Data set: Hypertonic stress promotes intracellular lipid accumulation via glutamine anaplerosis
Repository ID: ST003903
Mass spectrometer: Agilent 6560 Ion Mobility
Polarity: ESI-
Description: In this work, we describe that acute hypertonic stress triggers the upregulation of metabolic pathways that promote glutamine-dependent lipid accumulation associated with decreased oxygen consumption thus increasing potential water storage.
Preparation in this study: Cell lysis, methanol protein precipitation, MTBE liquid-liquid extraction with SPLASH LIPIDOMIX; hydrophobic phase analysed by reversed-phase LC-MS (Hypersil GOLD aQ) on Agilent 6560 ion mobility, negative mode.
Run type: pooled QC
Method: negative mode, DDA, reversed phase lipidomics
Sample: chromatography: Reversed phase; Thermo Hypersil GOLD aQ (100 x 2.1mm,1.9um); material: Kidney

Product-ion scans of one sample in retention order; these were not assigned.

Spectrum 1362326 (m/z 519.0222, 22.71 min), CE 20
137.0607=507
153.0926=507
187.0972=728
192.9954=344
217.9981=323
287.0860=467
290.9840=327
310.9731=403
315.0196=345
317.1591=417
334.9947=1000
352.9723=365
353.9856=561
358.9911=345
377.9917=549
387.0262=604
397.0062=659
413.0213=541
417.0031=433
435.0560=469
473.3249=313
473.4018=535

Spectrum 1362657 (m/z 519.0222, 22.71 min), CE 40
127.0361=323
138.9981=341
140.9957=410
156.0045=441
202.9948=1000
235.0378=431
240.9856=346
256.8798=185
264.9844=567
266.0450=549
266.9802=476
286.9922=935
292.9774=308
294.0012=349
302.9904=155
305.0050=301
314.9810=751
339.9941=482
342.9920=454
346.9976=151
355.9796=543
379.0175=449

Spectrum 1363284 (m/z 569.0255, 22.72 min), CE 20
115.0750=574
142.9881=662
156.9871=609
202.9887=761
245.0372=622
279.0063=971
297.0383=752
300.6810=820
306.9786=500
316.9818=691
345.0326=624
353.0018=622
363.0137=711
364.9625=465
404.9836=1000
422.0020=512
428.9576=611
434.0587=448
445.0049=685
460.9865=709
465.9808=443
549.0357=501

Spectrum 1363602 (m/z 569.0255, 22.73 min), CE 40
109.0641=442
157.0293=483
201.0010=448
213.0150=885
216.9866=498
246.0009=726
246.0307=1000
251.0125=742
251.9991=694
254.9828=457
279.9900=453
292.0005=668
297.0318=660
325.0074=651
332.9804=549
336.9867=389
338.9970=411
364.9843=989
378.9787=370
400.9818=404
418.9961=352
488.4518=477

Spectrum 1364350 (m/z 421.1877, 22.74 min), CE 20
108.9890=832
112.0872=73
150.9004=75
161.0409=428
175.0296=1000
182.9850=899
201.0094=579
215.8883=69
222.9993=332
236.9918=292
265.9636=67
276.9848=482
311.0099=958
314.9822=354
323.1925=177
338.0027=624
340.9964=172
360.9813=286
363.7685=73
369.3800=114
375.2856=401
380.9773=782

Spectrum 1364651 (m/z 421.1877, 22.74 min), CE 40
110.9759=1000
145.9973=171
175.9617=127
187.0187=805
205.1169=501
210.2293=82
214.1387=71
218.9875=853
222.0005=403
232.2787=91
243.0034=792
259.9593=76
260.7840=111
263.0966=71
264.9955=665
266.8551=91
266.9899=661
271.1338=951
289.1032=106
297.9813=749
301.7954=76
363.2983=190

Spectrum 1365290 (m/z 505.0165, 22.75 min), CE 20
112.9836=462
144.9918=604
169.0084=398
173.0443=374
193.0109=351
229.0266=243
257.1427=389
266.9708=187
270.9826=226
291.9929=672
293.0042=328
300.9883=284
305.0114=210
331.0027=237
337.0057=255
339.0382=490
340.9805=1000
356.9763=240
370.9854=278
380.9810=669
402.9949=256
485.0194=351

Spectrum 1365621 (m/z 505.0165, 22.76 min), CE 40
137.0613=511
142.9902=582
146.0201=531
154.9924=412
189.1609=403
215.0090=622
230.9923=302
237.0167=424
264.9902=678
270.9988=445
272.9722=583
278.9858=298
279.1660=349
296.0256=694
300.9929=342
312.9866=362
332.9780=333
336.9898=596
340.0090=720
340.9821=337
355.0170=269
360.3066=1000

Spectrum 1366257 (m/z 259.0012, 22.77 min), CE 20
103.8485=41
110.0865=40
111.1396=106
111.9276=150
130.1459=40
138.9400=51
139.8143=46
143.0145=341
145.0128=137
147.8822=76
160.8511=102
174.0255=51
177.9087=61
178.8141=41
179.1444=410
198.0163=51
207.7564=40
234.8018=51
239.0308=1000
247.1990=46
247.9430=66
252.2149=51

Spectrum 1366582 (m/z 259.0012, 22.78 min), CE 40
104.1286=53
109.0678=380
127.9499=35
142.0072=63
148.9538=62
152.0202=61
152.9969=384
153.0723=53
164.9824=79
182.9663=57
192.9866=302
195.9522=70
210.9216=1000
211.0001=35
213.9609=35
217.8587=35
222.2373=35
229.1207=35
231.0299=207
241.9306=40
256.1393=48
256.9634=57

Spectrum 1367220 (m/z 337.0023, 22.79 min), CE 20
108.0640=71
125.0291=51
146.8229=86
157.8011=106
166.9935=1000
167.0970=86
173.0002=736
173.8054=78
191.7876=77
193.0043=725
207.8767=59
231.9821=71
234.0093=196
243.1109=74
244.1094=55
245.9764=375
250.9569=138
256.9854=326
279.0891=57
296.9919=584
301.0934=101
328.9052=47

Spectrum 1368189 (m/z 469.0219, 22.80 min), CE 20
128.9983=815
129.0318=314
166.9929=815
172.1638=159
181.0078=179
208.9989=429
213.1486=485
233.2300=177
238.1791=207
256.9853=400
276.9840=336
279.9724=900
280.0479=127
284.9970=1000
297.2364=637
302.9979=337
305.0011=507
317.9953=610
325.0034=633
349.3472=209
368.9975=310
445.0333=167

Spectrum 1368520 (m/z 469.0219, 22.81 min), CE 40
100.9326=589
112.9842=289
125.0611=1000
154.9927=487
169.0322=314
178.0710=328
178.9937=460
180.9871=583
190.9957=379
213.0040=766
234.9964=398
244.0207=429
250.9924=878
252.9761=574
264.9782=408
304.9830=659
307.2589=552
316.9826=490
407.3864=366
409.0419=461
423.3840=291
457.9614=234

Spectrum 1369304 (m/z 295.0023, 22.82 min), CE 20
110.9639=302
116.0416=54
126.1668=54
127.0118=59
129.0851=108
130.8494=68
136.1430=69
149.1023=54
151.0316=592
179.0145=667
221.1222=54
227.1943=472
233.0748=1000
233.1051=83
235.1062=64
244.3034=483
253.3149=83
259.2479=147
271.7783=54
274.2662=284
274.9886=266
293.3156=79

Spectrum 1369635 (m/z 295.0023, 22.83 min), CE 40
105.9959=341
107.8617=341
118.8599=442
119.0191=392
125.8936=1000
130.1734=358
133.9451=585
149.1915=536
164.8306=877
169.1707=536
176.8945=438
178.0942=550
195.2379=824
226.8636=438
230.8239=393
231.7544=975
233.0529=503
244.8747=390
246.0852=395
255.0942=438
267.8550=346
281.8019=390

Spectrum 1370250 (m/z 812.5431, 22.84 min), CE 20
128.0343=285
184.9843=158
246.9983=137
271.0064=129
284.2625=230
305.2477=151
368.9941=158
380.9987=112
437.2718=150
455.9887=272
483.0437=213
519.0246=137
565.0167=231
584.9999=236
609.0405=148
617.9923=97
623.0211=142
725.3857=106
725.5125=1000
726.5060=208
799.0571=117
812.5382=764

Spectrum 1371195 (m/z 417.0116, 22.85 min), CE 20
116.9275=659
132.9442=500
137.0585=568
154.9943=828
165.0891=292
165.7918=401
183.1048=717
211.0146=427
218.9921=660
229.0304=609
233.0004=306
243.0029=239
244.9882=413
264.9914=1000
267.1208=496
275.0042=265
284.9981=502
291.9979=521
314.9825=390
353.0012=371
371.1849=530
391.8772=375

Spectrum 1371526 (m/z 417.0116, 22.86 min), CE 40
116.9969=360
118.9969=584
132.9978=780
139.0403=551
156.9861=1000
157.0116=146
164.9969=351
176.9454=295
188.9950=342
216.9872=423
228.9869=254
229.2051=68
235.9397=573
237.0188=274
247.8499=70
264.9897=780
266.9798=564
281.6970=493
288.9888=395
309.0120=364
328.9827=416
375.2162=114

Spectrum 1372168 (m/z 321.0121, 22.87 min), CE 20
127.8792=57
137.0410=53
138.0170=60
142.9946=530
156.0092=1000
168.1187=85
185.8936=52
192.9919=642
193.0124=933
193.0672=52
202.8002=66
206.1620=599
208.2529=52
217.2338=70
223.9353=45
240.9880=496
246.2488=74
270.9250=52
274.7266=59
290.0407=61
296.0789=66
299.2340=48

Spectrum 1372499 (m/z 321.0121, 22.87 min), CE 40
130.0269=73
139.0958=154
140.9922=947
144.9332=80
161.1202=88
164.9934=1000
177.9179=93
184.1847=321
193.1591=601
195.9940=89
205.2036=160
215.9688=84
223.1089=160
224.0238=114
226.0257=886
234.2061=140
240.9852=808
241.0175=94
264.0054=120
287.2323=94
295.1285=127
312.0338=87

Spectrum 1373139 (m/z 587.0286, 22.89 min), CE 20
130.9925=752
171.0984=523
181.0316=351
197.0000=859
242.0069=668
246.9798=747
274.9923=895
289.9966=486
315.1812=329
329.0262=593
362.9813=775
367.0382=405
390.9984=424
402.9649=728
403.0122=335
407.0367=604
422.9945=639
443.0084=1000
444.9830=439
445.0498=549
455.3745=958
507.0248=412

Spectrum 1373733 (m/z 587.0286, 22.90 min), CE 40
112.9844=962
113.0005=636
120.9879=493
138.0981=564
167.0666=333
209.0006=636
210.0268=398
217.0106=417
223.0089=463
229.0198=674
250.9947=697
305.0857=501
310.0148=422
323.0317=405
332.9939=1000
350.9907=372
395.0118=458
405.9721=413
466.9941=562
473.0682=574
473.5778=643
484.9919=511

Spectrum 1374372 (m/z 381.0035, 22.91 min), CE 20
112.8431=115
124.1443=292
125.0913=212
127.0509=219
137.8358=146
144.0139=103
179.0115=719
179.0266=232
189.9256=303
233.1941=1000
233.2760=157
238.2029=115
252.0762=184
252.9982=166
256.9756=920
261.2165=123
289.0151=203
306.9637=722
311.6961=140
313.1595=698
336.2100=988
364.4518=151

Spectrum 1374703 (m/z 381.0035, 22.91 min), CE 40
139.1199=172
143.1474=134
156.8374=52
160.0144=116
173.0068=389
173.0407=957
176.9982=763
185.9886=352
200.9987=404
214.9830=526
217.0097=375
224.9975=502
245.7689=191
252.9964=1000
253.0438=52
256.9935=583
258.9888=160
271.7426=78
276.9149=78
281.0145=322
294.0547=159
307.0730=70

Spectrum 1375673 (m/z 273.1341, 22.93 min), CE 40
101.9160=62
106.9753=69
122.0920=107
132.1205=67
141.8732=61
142.0308=57
157.0639=62
160.8476=890
160.8744=94
171.2071=73
174.9164=145
178.2148=73
184.9991=1000
191.0636=66
199.7618=62
230.1641=75
238.9763=57
248.1949=68
248.8032=67
257.0302=56
261.1097=89
263.1530=84

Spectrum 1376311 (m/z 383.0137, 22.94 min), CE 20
102.9942=820
114.9835=293
116.9986=334
125.9209=87
171.2162=123
175.0038=564
177.8696=91
213.1488=658
218.9840=146
229.0018=211
231.7549=215
233.0002=719
238.9894=355
247.2538=313
253.1323=117
258.9739=258
267.1937=595
313.6695=122
322.9882=407
339.1802=103
353.2701=393
362.9887=1000

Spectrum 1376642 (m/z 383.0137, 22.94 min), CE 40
101.9171=427
107.1469=138
131.9328=79
152.9916=1000
154.9936=401
187.9906=560
190.9915=618
202.9943=744
204.8402=89
214.9843=822
230.9454=99
231.0035=188
234.2700=94
239.9069=89
250.9805=79
266.9850=959
269.9530=128
292.9823=536
325.1330=105
337.2758=223
348.3525=79
364.2069=104

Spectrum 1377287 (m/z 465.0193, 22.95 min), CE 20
122.0425=68
143.0697=381
155.0705=404
197.0849=832
213.7728=70
246.9894=488
256.8464=74
265.0060=470
268.9201=67
278.3292=145
282.0284=272
308.7262=81
320.9713=83
340.9821=222
356.9792=1000
377.0600=358
383.1642=93
403.1318=549
411.2080=90
416.9172=74
427.0370=78
462.3469=208

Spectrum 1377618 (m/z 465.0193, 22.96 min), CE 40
108.8507=400
175.8112=149
190.9918=1000
210.8447=108
224.1951=86
224.8571=79
234.9992=831
240.8556=96
242.9868=524
247.0007=305
248.9997=687
273.7248=91
321.1768=113
335.7200=92
342.1524=219
348.2876=85
358.0750=136
382.1916=79
404.8664=108
412.8029=108
426.9293=91
453.9821=477

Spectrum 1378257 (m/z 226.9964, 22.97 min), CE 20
103.9300=55
120.9346=63
125.0758=141
129.1731=515
131.1110=97
133.8646=62
145.0714=72
145.8429=70
152.8100=70
157.0813=125
158.1376=70
168.9184=1000
168.9492=109
168.9673=79
173.9192=175
178.9950=919
202.1027=78
202.8992=86
209.7708=62
210.9053=55
221.1140=70
222.7659=90

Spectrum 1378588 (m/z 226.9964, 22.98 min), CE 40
105.8903=65
106.9377=56
111.1029=135
116.0041=115
116.9935=1000
121.1641=51
127.9696=296
140.8439=141
143.9930=149
144.9542=58
148.8522=161
150.1144=90
171.0752=58
171.8492=83
186.0548=58
189.9638=77
198.8843=269
210.0479=160
212.1340=112
219.0149=58
222.1353=137
222.8988=93

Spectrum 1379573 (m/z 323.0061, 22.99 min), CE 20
111.8897=55
124.0746=65
124.8620=55
128.0247=82
172.1182=65
176.8298=87
178.9933=295
199.0011=892
204.1640=65
216.0664=81
222.1388=55
227.2355=87
230.9084=125
234.0838=60
234.9822=1000
263.8529=60
287.0673=55
308.8728=71
311.7206=141
314.0329=119
314.9454=66
318.0442=65

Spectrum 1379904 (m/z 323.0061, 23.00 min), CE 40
100.1269=37
116.9957=490
117.9256=42
149.0514=134
154.9926=287
170.1715=82
199.0204=72
208.1926=60
218.9377=71
221.1243=52
229.7950=67
233.1963=37
239.8531=63
262.0263=138
279.9432=37
282.7166=82
282.9976=1000
283.0817=41
286.8785=66
310.3778=45
312.3532=52
312.7159=52

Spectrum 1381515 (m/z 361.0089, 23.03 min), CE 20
112.8837=95
120.8658=62
125.0926=57
139.1286=52
153.1239=76
172.9773=1000
197.0166=632
213.0039=427
224.9685=62
240.1008=67
255.1219=699
255.1553=78
269.9530=49
270.9823=256
276.1800=156
281.0088=52
300.9871=300
312.9803=71
328.0678=60
332.8960=119
355.3762=114
359.0494=76

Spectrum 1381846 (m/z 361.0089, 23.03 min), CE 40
100.9957=164
123.0620=281
140.9978=669
147.9583=65
149.0174=75
164.9964=626
168.9944=1000
169.0170=130
190.9330=70
197.1966=83
199.8551=72
203.2262=90
204.9858=539
212.0063=884
258.0247=516
275.7936=306
280.8980=136
305.3634=90
310.9354=141
325.3336=75
334.1340=125
342.2089=625

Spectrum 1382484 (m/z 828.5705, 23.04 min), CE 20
139.0756=1000
337.0089=707
339.0016=647
387.9975=541
395.0359=585
418.0324=351
467.1581=368
490.0871=356
519.0259=392
540.9900=526
562.0198=363
636.0250=503
695.4552=569
705.0230=608
713.0565=448
768.5743=750
782.4858=793
788.0349=632
810.0550=674
811.0001=663
811.0448=580
828.5651=979

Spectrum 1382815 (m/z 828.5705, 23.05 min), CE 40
113.0215=604
192.9880=423
209.7658=138
224.9998=576
255.2279=701
279.2343=1000
305.2490=938
314.9825=168
375.2290=363
395.0526=663
453.9892=758
460.1985=128
500.6591=121
535.9901=540
552.9682=193
626.0978=180
677.9114=137
699.3244=123
753.9972=452
801.5040=138
810.1613=821
828.5670=326

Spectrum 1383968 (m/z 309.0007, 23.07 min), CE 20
105.0780=48
106.0819=110
119.0571=43
144.9542=59
145.0301=1000
145.0756=43
147.1390=55
147.8399=43
159.1492=82
159.1634=52
171.8674=59
185.0216=716
205.1588=84
213.2038=60
216.7978=43
223.8313=44
227.8229=83
230.7499=39
266.2698=59
268.9823=629
269.0455=39
280.9854=78

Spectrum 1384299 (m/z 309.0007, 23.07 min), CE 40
133.0453=40
147.8906=52
151.9969=1000
159.0045=60
166.1590=71
183.9222=36
186.2066=52
190.7747=54
190.9959=514
202.1521=75
220.0042=117
229.0052=94
238.0527=36
251.8341=52
253.9904=40
266.0032=52
270.0673=44
272.0650=44
276.9612=44
282.2574=140
288.9912=427
290.9920=36

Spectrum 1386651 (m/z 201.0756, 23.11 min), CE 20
101.9687=198
102.8870=61
104.8536=93
106.8531=78
107.0005=68
109.0747=76
110.0172=99
124.0669=77
137.1663=1000
148.8689=76
149.0162=68
155.9939=76
162.1146=137
164.1981=81
164.9333=190
167.9011=66
173.0772=71
183.8421=53
184.8286=213
187.8994=91
192.0801=61
193.1831=54

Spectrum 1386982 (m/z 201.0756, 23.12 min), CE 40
117.1010=473
119.8512=706
124.9043=497
126.0341=294
136.0005=588
161.9243=529
162.8636=1000
170.1670=412
171.8492=353
176.8622=354
179.1061=487
179.8383=824
180.1322=412
180.7954=412
184.0354=412
196.1177=471

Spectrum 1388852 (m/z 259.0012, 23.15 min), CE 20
113.9723=39
144.9903=1000
145.0374=87
153.1329=460
156.0063=35
159.9220=55
161.8624=44
161.9243=39
162.1589=59
165.2134=44
171.0029=392
181.9305=245
206.0411=45
210.7577=37
234.1902=34
240.1172=434
247.7295=34
249.8133=83
255.1331=85

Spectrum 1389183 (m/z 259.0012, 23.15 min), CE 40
101.8593=41
108.0707=195
118.0086=97
124.9389=1000
132.0926=42
169.1300=100
213.2394=54
216.8899=39
224.2007=75
241.0899=31
242.0171=31

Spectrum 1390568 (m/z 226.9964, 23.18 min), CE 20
103.8791=302
103.8945=423
121.0952=500
122.1151=362
123.8675=543
125.0796=306
140.9636=725
145.8513=544
146.8807=1000
149.8632=552
152.0545=543
191.0291=726
193.8892=495
196.7804=489
196.9804=966
204.0870=521
205.0891=484
208.1174=424
208.9981=483
216.1839=312
220.0038=312
225.1325=389

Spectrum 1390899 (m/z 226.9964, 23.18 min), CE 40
102.9893=196
106.1391=1000
108.9223=291
117.9406=801
121.9192=402
122.0536=291
124.0746=243
131.0716=194
132.0686=268
132.9411=534
136.9435=254
148.1054=156
174.0759=219
180.0793=289
186.1587=205
196.9048=209
198.8439=218
201.9071=196
211.9821=291
214.0272=390
214.9184=219
221.9689=782

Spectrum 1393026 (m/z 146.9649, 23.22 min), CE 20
118.8940=688
125.1185=750
129.9595=1000
132.9288=633
141.0530=312
141.1246=375
144.9039=500

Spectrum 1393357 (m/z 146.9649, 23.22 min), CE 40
100.4646=656
104.8073=438
108.5344=547
110.4918=777
111.1066=656
111.1359=388
116.0938=384
118.8073=523
119.4184=556
122.4688=832
129.8010=1000
135.5797=273
140.3410=383
141.3188=661
141.7283=932
143.2306=383

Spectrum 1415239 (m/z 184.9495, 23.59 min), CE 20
120.9079=34
121.9592=1000
126.9740=38
127.8674=34
135.0499=91
136.1592=64
139.8883=107
140.0611=42
140.9306=46
145.1848=495
147.9963=34
151.8187=63
158.1201=34
160.8423=34
161.1422=92
176.0679=47

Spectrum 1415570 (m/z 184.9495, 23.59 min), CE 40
105.0067=500
106.1463=500
110.8611=435
121.8962=574
122.9926=428
123.8694=428
125.9599=438
126.0184=440
129.8248=500
130.8687=500
140.0158=428
140.9182=1000
149.1660=433
168.0466=357
171.8036=500

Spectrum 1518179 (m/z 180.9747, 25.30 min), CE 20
109.0831=74
111.9731=79
115.8694=56
117.9162=48
118.9243=48
123.0967=104
123.8346=128
126.9046=104
127.9350=246
130.8288=63
134.0336=63
140.0322=111
140.9390=1000
151.0274=95
151.8194=118
152.8278=56
155.8246=55
162.0445=42
164.8619=87
164.9512=63
169.0330=48
173.0865=87

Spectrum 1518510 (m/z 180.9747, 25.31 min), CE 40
102.9928=478
109.9734=478
114.8909=585
123.8501=573
124.8542=767
125.1302=478
133.9812=765
135.0014=765
152.1489=668
155.8376=493
155.9287=479
157.9810=489
159.1667=668
161.0628=493
162.0571=573
164.0279=1000

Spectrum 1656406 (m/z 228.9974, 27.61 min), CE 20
109.1074=49
114.1206=36
122.9656=38
130.0546=42
136.8711=57
140.9471=31
142.9909=912
143.0257=77
166.1948=53
168.8678=70
184.2319=39
214.9180=45
217.0999=32
221.7484=1000
221.8073=32
223.2298=63
226.1990=96
226.8793=66

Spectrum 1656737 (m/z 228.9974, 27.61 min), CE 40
121.1488=35
140.9801=39
141.0834=80
143.9260=35
149.9228=39
156.1416=32
161.8536=31
164.8425=40
167.8078=36
168.9857=1000
169.0359=46
169.1817=149
187.1472=43
203.1271=35
206.9709=33
207.7765=36
208.2227=71
211.9872=47
213.2191=51
214.1186=55
217.0128=55
217.8485=67

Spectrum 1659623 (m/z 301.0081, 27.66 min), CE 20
103.9442=121
124.9786=106
143.9949=237
151.9945=78
153.0422=77
176.9956=537
180.9591=95
192.9844=1000
194.9901=765
197.0002=892
198.9981=391
206.0960=100
207.2551=425
217.0692=71
226.9943=988
228.9209=91
232.9791=817
240.9940=500
241.0661=90
250.8255=211
280.9856=301
301.0047=232

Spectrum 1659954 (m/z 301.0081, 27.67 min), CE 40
119.0684=75
122.9425=93
127.1254=67
135.1388=93
148.9877=106
154.0848=66
154.1495=67
158.9475=75
166.9897=1000
169.8089=120
176.8021=66
179.0792=88
181.1743=73
184.0967=87
204.2087=86
211.2336=67
218.1719=66
239.1052=73
282.9529=106
286.6905=107
292.3042=93
295.1769=118

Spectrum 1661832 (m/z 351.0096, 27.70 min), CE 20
110.9767=161
116.9945=1000
132.0806=78
134.8467=68
176.2062=68
177.1536=127
179.0294=508
199.0003=310
204.8253=68
207.0207=434
212.0934=168
219.8199=76
220.8730=81
234.9037=63
247.1729=168
250.9747=459
251.7238=68
270.9779=694
289.3456=93
299.6852=63
316.0137=68
348.7016=100

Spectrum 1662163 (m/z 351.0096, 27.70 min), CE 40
109.0348=95
120.8479=68
129.0495=72
140.9936=833
148.1740=101
171.0401=1000
173.0179=60
177.7974=190
210.2595=66
212.8382=79
248.9897=217
261.8687=78
287.1144=78
314.3842=65
315.2725=71
320.8487=65
328.2246=89
329.0513=93
338.0411=314
341.1484=65
347.0818=83
347.2243=161

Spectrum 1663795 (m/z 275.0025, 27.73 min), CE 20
102.0916=97
106.1319=89
111.1506=57
131.0309=946
136.9026=81
159.8165=65
169.2023=65
174.8290=105
175.9386=146
180.1789=73
186.8096=89
197.2520=316
199.1627=98
203.0579=74
209.0051=1000
231.0299=58
244.0034=64
254.9888=114
256.9300=65
258.7667=73
263.1023=81
271.2799=98

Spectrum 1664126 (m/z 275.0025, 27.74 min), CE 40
105.9959=42
115.1522=1000
121.1029=46
132.0207=47
142.1591=61
147.9160=65
147.9414=149
149.0811=51
171.8218=84
172.0013=42
174.0897=83
178.0385=37
181.9506=39
189.7866=121
196.0442=38
199.8663=40
202.8596=42
215.0857=37
217.8997=46
228.9420=51
242.8291=60
260.0956=96

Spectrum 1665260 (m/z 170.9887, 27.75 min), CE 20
102.0705=230
103.9973=170
104.9924=1000
114.9692=202
119.9881=339
121.0153=275
123.0003=170
124.0336=527
129.8763=428
130.0903=198
130.1376=198
135.0822=198
141.0129=296
141.8235=165
145.1300=471
148.0556=165
149.9611=273
153.8777=296
162.0255=237
164.7951=203
165.9663=230
167.9384=235

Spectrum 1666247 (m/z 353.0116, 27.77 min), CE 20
104.8998=108
104.9968=1000
106.0532=133
115.1072=103
157.9540=85
167.9204=90
169.1888=78
170.0717=109
194.9655=91
197.8891=96
202.9932=987
213.2191=196
228.0381=78
265.0854=102
288.1050=108
295.1344=84
309.1896=166
314.7172=78
315.8419=115
329.2837=96
333.6956=193
341.0173=602

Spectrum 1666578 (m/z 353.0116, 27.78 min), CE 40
111.8605=296
125.8663=95
142.9949=1000
149.0981=85
159.0045=901
159.1173=92
166.9082=78
179.0745=207
192.0010=99
198.1043=143
203.0924=71
208.1375=143
226.2714=76
232.1357=106
259.8640=102
285.9610=114
303.7010=72
307.2801=71
316.9044=99
322.8190=85
323.7799=104
339.8461=85

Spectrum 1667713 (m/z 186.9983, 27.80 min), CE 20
109.9005=54
111.0113=34
116.9953=1000
117.0437=34
122.0651=34
127.9224=34
132.1206=184
134.0981=48
153.1798=31
165.8812=31
166.2173=41
166.8132=36
172.0359=31
